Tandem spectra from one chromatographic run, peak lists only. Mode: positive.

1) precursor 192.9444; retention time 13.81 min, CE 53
53.118 80
70.871 100
98.994 88
133.286 92

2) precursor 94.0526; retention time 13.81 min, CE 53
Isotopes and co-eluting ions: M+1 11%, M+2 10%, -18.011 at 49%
52.019 100
60.929 53
71.047 45
89.869 51

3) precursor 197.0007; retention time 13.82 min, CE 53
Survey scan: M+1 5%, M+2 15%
51.093 56
54.866 60
63.444 65
77.261 62
78.753 61
81.841 56
114.890 70
128.825 62
130.589 90
131.608 62
138.048 100

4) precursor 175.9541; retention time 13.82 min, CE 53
106.999 20
111.081 47
129.105 100

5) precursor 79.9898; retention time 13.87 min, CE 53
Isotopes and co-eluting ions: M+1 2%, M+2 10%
54.490 100
66.658 73
66.925 75

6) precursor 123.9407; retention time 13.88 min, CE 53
68.096 36
77.091 100
92.002 43

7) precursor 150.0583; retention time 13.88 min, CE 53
56.050 59
61.011 100
64.031 25
92.001 42
93.057 29
104.053 64
131.066 31
133.032 43
133.051 28

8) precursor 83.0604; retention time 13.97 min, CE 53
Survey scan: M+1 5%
78.608 22
83.060 100

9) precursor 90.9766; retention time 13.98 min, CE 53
71.069 10
73.084 100

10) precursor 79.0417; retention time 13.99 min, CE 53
50.625 4
52.019 100
53.003 5
63.854 5
67.715 5
75.794 5
79.042 11

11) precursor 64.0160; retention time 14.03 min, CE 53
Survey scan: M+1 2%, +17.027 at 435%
60.830 42
64.018 100

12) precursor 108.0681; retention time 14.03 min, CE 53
57.062 43
60.078 39
63.000 100
92.000 69

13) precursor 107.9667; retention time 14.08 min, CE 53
63.000 100
92.002 57
95.963 52
96.009 47

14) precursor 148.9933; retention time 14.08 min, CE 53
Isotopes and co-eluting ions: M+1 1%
51.819 50
52.550 54
67.301 66
92.000 66
107.967 100
116.494 64

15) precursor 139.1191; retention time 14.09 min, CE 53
79.956 25
92.001 22
92.110 100
93.045 33
121.040 28
124.958 26

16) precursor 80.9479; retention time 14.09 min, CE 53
53.998 33
54.034 100

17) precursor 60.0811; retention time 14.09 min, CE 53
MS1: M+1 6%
58.035 1
60.081 100

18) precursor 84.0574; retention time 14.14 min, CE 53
51.077 87
69.890 100

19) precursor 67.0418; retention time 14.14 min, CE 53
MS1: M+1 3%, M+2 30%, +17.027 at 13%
51.916 95
53.902 100

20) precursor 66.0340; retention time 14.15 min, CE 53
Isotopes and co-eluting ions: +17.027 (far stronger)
54.419 3
54.991 3
57.487 3
66.034 100

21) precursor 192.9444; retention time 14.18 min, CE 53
55.095 55
58.872 43
65.622 54
152.065 100
154.572 59

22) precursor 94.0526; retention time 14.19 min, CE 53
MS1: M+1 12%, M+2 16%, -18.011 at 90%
52.019 100
66.978 68
70.073 59
85.102 58

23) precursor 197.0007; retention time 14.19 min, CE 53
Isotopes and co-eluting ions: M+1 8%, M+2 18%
51.194 63
51.604 56
61.663 62
66.639 61
68.745 54
70.958 99
76.344 67
86.700 90
90.828 63
94.567 67
97.719 64
155.975 100
160.877 76
184.669 63

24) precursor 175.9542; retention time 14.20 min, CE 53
87.336 31
92.002 60
109.188 34
129.105 100
144.749 29

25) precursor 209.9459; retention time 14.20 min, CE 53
54.138 74
56.567 72
59.749 76
61.689 93
62.610 76
64.229 76
71.561 77
72.598 76
92.001 87
117.948 86
160.509 100
187.388 97

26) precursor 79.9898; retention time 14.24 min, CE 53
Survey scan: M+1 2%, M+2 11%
73.377 73
73.381 100

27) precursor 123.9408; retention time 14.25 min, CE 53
67.029 25
77.092 100
88.052 28

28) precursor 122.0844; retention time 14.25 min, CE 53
56.916 10
75.076 100
80.011 10
80.948 22
105.070 100

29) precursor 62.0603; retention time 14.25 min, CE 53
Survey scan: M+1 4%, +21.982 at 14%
56.451 22
62.060 100

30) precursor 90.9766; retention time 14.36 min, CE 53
73.084 100

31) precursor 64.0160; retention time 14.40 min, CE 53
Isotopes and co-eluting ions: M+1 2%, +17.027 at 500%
60.104 39
64.019 100

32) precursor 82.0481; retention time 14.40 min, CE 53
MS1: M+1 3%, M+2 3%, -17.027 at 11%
55.037 100
82.048 56

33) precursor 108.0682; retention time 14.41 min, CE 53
56.980 87
67.042 88
92.001 100

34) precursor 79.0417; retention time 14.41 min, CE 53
52.019 100
52.221 4
53.003 6
58.310 4
63.563 5
79.042 12

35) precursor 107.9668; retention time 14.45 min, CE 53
56.150 33
62.419 42
62.766 41
63.000 100
70.252 44

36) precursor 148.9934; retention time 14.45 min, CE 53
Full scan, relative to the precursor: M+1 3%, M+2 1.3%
54.124 54
55.090 59
55.153 62
57.897 52
58.678 60
62.223 68
64.502 63
69.549 62
89.285 62
97.299 66
107.967 100
124.586 66
126.570 69

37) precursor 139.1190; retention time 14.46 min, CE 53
63.967 53
71.081 51
92.002 84
92.110 100
108.860 50
121.040 80

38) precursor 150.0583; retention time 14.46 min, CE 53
56.050 100
61.011 85
66.020 44
104.052 54

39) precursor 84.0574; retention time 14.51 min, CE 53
52.576 75
53.887 58
56.050 100
61.268 75
62.882 70
71.589 62
80.137 70

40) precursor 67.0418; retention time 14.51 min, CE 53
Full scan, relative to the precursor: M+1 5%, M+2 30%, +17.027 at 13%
61.512 100

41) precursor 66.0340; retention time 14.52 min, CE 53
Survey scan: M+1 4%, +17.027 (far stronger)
60.147 3
66.034 100

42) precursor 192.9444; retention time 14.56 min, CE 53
58.731 87
64.349 87
68.073 87
79.366 83
87.705 96
101.439 86
119.009 100
126.659 97
152.490 83

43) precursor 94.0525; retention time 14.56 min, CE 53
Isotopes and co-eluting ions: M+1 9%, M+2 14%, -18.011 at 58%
52.019 100
67.042 59
68.041 55

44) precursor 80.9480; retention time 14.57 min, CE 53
53.998 40
54.034 100

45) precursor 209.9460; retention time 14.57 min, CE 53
50.414 83
69.137 80
81.735 84
92.002 100
104.099 91
131.462 89

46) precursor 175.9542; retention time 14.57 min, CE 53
54.717 56
83.724 73
87.035 55
92.002 82
129.105 100
151.432 65

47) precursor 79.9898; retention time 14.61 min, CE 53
54.859 85
63.885 100
69.138 96

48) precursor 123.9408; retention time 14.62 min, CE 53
56.015 36
56.912 37
77.091 100
82.901 34
92.004 37

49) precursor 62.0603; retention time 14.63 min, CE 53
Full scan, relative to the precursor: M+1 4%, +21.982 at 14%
51.315 18
57.214 21
62.060 100

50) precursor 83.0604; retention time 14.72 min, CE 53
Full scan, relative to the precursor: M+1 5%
56.050 100

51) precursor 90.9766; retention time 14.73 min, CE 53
59.014 7
71.069 10
73.084 100

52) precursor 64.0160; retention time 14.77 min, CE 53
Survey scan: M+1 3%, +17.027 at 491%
64.019 100

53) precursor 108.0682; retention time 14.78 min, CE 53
63.000 100
78.110 53
86.858 56
106.184 69

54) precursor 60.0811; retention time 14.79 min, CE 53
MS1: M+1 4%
60.045 6
60.056 4
60.081 100

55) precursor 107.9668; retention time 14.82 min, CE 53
56.337 38
60.368 38
63.000 100

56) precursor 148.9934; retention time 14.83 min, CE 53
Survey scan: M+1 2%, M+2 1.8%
52.160 63
76.786 65
79.778 62
107.967 100
113.775 77
133.369 77
138.455 75

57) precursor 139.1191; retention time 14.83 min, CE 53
92.000 56
92.005 52
92.110 100
98.060 36

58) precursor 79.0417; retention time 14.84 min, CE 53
51.545 5
52.019 100
55.216 5
62.031 5
63.098 6
63.318 6
69.252 5
71.311 5
79.042 13

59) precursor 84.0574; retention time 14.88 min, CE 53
56.050 100
65.004 74
81.062 94

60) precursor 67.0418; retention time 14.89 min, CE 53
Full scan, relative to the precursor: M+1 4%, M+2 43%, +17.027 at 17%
51.121 92
51.313 100
51.585 96
65.158 89

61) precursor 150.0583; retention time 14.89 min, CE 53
56.050 98
58.926 40
61.011 100
82.034 43

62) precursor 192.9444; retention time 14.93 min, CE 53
64.462 86
71.249 87
73.880 80
102.202 74
130.033 95
174.007 100

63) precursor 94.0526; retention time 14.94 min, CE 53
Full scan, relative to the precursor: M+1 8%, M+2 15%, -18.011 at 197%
52.019 90
59.611 73
70.150 92
73.743 80
94.053 100

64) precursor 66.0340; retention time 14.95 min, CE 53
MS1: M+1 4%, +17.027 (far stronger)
50.280 3
59.271 3
60.942 4
66.034 100

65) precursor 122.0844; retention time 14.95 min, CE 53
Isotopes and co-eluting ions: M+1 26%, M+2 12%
50.993 32
53.200 37
54.262 39
77.091 100
79.900 36
80.374 48

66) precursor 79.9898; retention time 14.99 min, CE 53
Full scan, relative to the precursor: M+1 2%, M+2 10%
52.310 75
53.022 100
65.967 79
67.995 74

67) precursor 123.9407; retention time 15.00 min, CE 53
59.617 23
67.446 18
77.091 100
86.743 24

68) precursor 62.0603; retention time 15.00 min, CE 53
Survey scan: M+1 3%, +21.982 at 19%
50.510 14
50.923 17
52.483 18
62.060 100

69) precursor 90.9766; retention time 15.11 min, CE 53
50.015 12
62.055 7
71.069 12
73.084 100

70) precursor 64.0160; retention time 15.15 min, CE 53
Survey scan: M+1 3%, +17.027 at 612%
53.763 43
64.018 100

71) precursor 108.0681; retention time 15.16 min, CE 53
52.755 39
58.521 56
63.000 100
68.232 44
71.173 51
91.999 60

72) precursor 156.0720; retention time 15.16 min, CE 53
60.057 99
63.018 75
70.065 42
104.031 41
109.063 100
114.066 46
115.070 89
138.048 49

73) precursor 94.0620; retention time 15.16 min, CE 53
52.019 100
70.259 66
80.079 80
87.340 67
87.668 65
91.443 67

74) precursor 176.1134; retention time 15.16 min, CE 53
63.966 28
92.003 39
111.082 58
114.912 27
129.105 100

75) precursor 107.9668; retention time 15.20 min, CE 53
50.615 80
60.212 100
63.000 94
91.182 99

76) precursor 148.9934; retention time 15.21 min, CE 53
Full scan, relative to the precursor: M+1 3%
54.034 61
54.783 67
55.774 79
74.897 67
77.627 74
78.400 64
107.967 100

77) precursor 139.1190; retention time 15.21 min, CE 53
65.068 22
92.004 24
92.110 100
102.427 26

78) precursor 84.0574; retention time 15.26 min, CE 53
52.061 58
56.050 100
82.048 61

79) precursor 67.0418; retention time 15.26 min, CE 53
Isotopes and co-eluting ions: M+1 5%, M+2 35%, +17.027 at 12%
55.674 100

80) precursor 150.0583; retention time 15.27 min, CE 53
56.050 94
61.011 100
74.970 35
79.919 31
92.005 46
104.053 58
133.032 48

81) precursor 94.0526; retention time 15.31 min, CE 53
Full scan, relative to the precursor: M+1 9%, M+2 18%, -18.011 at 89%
52.019 94
92.003 100
94.053 99

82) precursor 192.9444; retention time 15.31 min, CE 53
86.025 42
92.000 51
92.005 66
125.008 52
129.020 100
170.122 59

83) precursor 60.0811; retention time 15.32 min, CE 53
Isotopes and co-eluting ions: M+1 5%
60.045 7
60.056 3
60.081 100

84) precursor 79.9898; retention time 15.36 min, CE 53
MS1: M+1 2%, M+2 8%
50.167 87
58.064 100
66.720 95

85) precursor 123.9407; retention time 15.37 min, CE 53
54.394 31
69.386 32
75.524 33
77.091 100

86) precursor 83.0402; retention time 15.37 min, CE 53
61.956 87
80.383 100

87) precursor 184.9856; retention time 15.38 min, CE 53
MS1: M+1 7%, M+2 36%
57.005 93
57.064 87
166.182 98
171.205 100

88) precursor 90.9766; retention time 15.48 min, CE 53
52.262 5
61.763 6
73.084 100

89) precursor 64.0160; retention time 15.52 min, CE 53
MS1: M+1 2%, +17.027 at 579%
52.760 45
56.973 54
64.018 100

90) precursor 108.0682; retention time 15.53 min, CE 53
63.000 100
92.003 61

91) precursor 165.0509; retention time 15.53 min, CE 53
62.046 37
69.045 46
77.091 47
81.045 57
82.945 66
88.024 43
99.946 41
116.102 36
124.051 100

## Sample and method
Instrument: Thermo Q Exactive Orbitrap
Run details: run type: blank
Study: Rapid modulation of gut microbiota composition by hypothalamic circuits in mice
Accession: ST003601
